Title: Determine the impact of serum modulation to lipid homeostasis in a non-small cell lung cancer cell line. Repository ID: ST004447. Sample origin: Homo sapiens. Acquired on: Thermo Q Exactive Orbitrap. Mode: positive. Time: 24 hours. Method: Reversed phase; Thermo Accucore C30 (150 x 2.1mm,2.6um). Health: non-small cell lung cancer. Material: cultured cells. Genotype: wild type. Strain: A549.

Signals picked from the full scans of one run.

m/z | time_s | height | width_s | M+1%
297.131 | 132 | 7.0e5 | 20 | -
365.157 | 132 | 4.6e5 | 21 | -
281.136 | 132 | 4.4e5 | 18 | -
269.136 | 132 | 3.8e5 | 18 | -
413.121 | 132 | 3.3e5 | 35 | -
265.104 | 132 | 3.2e5 | 19 | -
467.225 | 132 | 2.6e5 | 22 | -
285.130 | 132 | 2.0e5 | 20 | -
413.178 | 132 | 1.9e5 | 23 | -
253.141 | 132 | 1.7e5 | 19 | -
387.199 | 132 | 1.6e5 | 25 | -
205.097 | 132 | 1.5e5 | 22 | -
349.125 | 132 | 1.4e5 | 14 | -
323.110 | 132 | 1.4e5 | 18 | -
398.150 | 132 | 1.3e5 | 18 | -
495.220 | 132 | 1.2e5 | 8 | -
241.107 | 132 | 1.2e5 | 5 | -
525.266 | 132 | 1.1e5 | 15 | -
301.140 | 132 | 1.0e5 | 26 | -
385.183 | 132 | 5.2e5 | 23 | -
321.130 | 132 | 4.1e5 | 19 | -
220.118 | 132 | 3.6e5 | 24 | -
393.188 | 132 | 3.5e5 | 20 | -
337.125 | 132 | 3.0e5 | 21 | -
302.159 | 132 | 2.9e5 | 26 | -
446.238 | 132 | 2.6e5 | 25 | -
271.114 | 132 | 2.2e5 | 24 | -
367.136 | 132 | 2.1e5 | 19 | -
453.245 | 132 | 1.9e5 | 25 | -
411.162 | 132 | 1.4e5 | 16 | -
293.099 | 132 | 1.4e5 | 15 | -
429.209 | 132 | 1.2e5 | 14 | -
535.215 | 132 | 1.1e5 | 11 | -
553.298 | 132 | 1.0e5 | 5 | -
337.162 | 133 | 8.6e5 | 19 | -
457.240 | 133 | 3.5e5 | 23 | -
248.149 | 133 | 3.4e5 | 25 | -
469.240 | 133 | 2.8e5 | 22 | -
344.170 | 133 | 1.8e5 | 22 | -
449.214 | 133 | 1.7e5 | 21 | -
283.151 | 133 | 1.6e5 | 8 | -
437.178 | 133 | 1.5e5 | 18 | -
225.111 | 133 | 1.4e5 | 9 | -
319.151 | 133 | 1.3e5 | 19 | -
428.227 | 133 | 1.3e5 | 26 | -
486.269 | 133 | 1.2e5 | 22 | -
458.237 | 133 | 1.2e5 | 14 | -
319.115 | 133 | 1.2e5 | 13 | -
450.233 | 133 | 1.1e5 | 36 | -
263.125 | 133 | 1.0e5 | 5 | -
523.251 | 133 | 1.0e5 | 5 | -
272.149 | 134 | 6.7e5 | 22 | -
267.120 | 134 | 6.0e5 | 20 | -
262.165 | 134 | 5.3e5 | 25 | -
292.175 | 134 | 5.3e5 | 25 | -
379.172 | 134 | 4.8e5 | 21 | -
343.172 | 134 | 4.2e5 | 20 | -
346.186 | 134 | 4.1e5 | 25 | -
335.146 | 134 | 3.7e5 | 19 | -
280.092 | 134 | 2.7e5 | 19 | -
381.152 | 134 | 2.7e5 | 21 | -
420.222 | 134 | 2.5e5 | 30 | -
422.238 | 134 | 2.2e5 | 29 | -
439.194 | 134 | 2.2e5 | 20 | -
358.186 | 134 | 2.2e5 | 25 | -
377.157 | 134 | 2.1e5 | 18 | -
497.272 | 134 | 2.0e5 | 25 | -
408.222 | 134 | 2.0e5 | 35 | -
239.089 | 134 | 1.9e5 | 18 | -
435.199 | 134 | 1.8e5 | 21 | -
355.136 | 134 | 1.7e5 | 21 | -
476.249 | 134 | 1.3e5 | 25 | -
223.094 | 134 | 1.3e5 | 15 | -
472.253 | 134 | 1.3e5 | 29 | -
353.120 | 134 | 1.3e5 | 13 | -
429.152 | 134 | 1.2e5 | 25 | -
237.112 | 134 | 1.2e5 | 25 | -
246.133 | 134 | 1.2e5 | 18 | -
400.202 | 134 | 1.1e5 | 3 | -
303.180 | 134 | 1.0e5 | 5 | -
448.254 | 134 | 6.5e5 | 28 | 16
404.228 | 134 | 5.6e5 | 28 | -
330.191 | 134 | 5.2e5 | 25 | -
439.230 | 134 | 5.0e5 | 25 | -
351.141 | 134 | 4.0e5 | 20 | -
295.094 | 134 | 3.9e5 | 23 | -
293.135 | 134 | 3.8e5 | 20 | -
369.152 | 134 | 2.6e5 | 19 | -
401.214 | 134 | 2.4e5 | 22 | -
421.183 | 134 | 2.1e5 | 19 | -
407.167 | 134 | 2.0e5 | 19 | -
458.274 | 134 | 2.0e5 | 36 | -
511.251 | 134 | 1.9e5 | 23 | -
363.141 | 134 | 1.7e5 | 22 | -
502.300 | 134 | 1.6e5 | 39 | -
256.154 | 134 | 1.6e5 | 24 | -
385.125 | 134 | 1.4e5 | 27 | -
354.160 | 134 | 1.3e5 | 15 | -
330.154 | 134 | 1.3e5 | 15 | -
471.220 | 134 | 1.3e5 | 19 | -
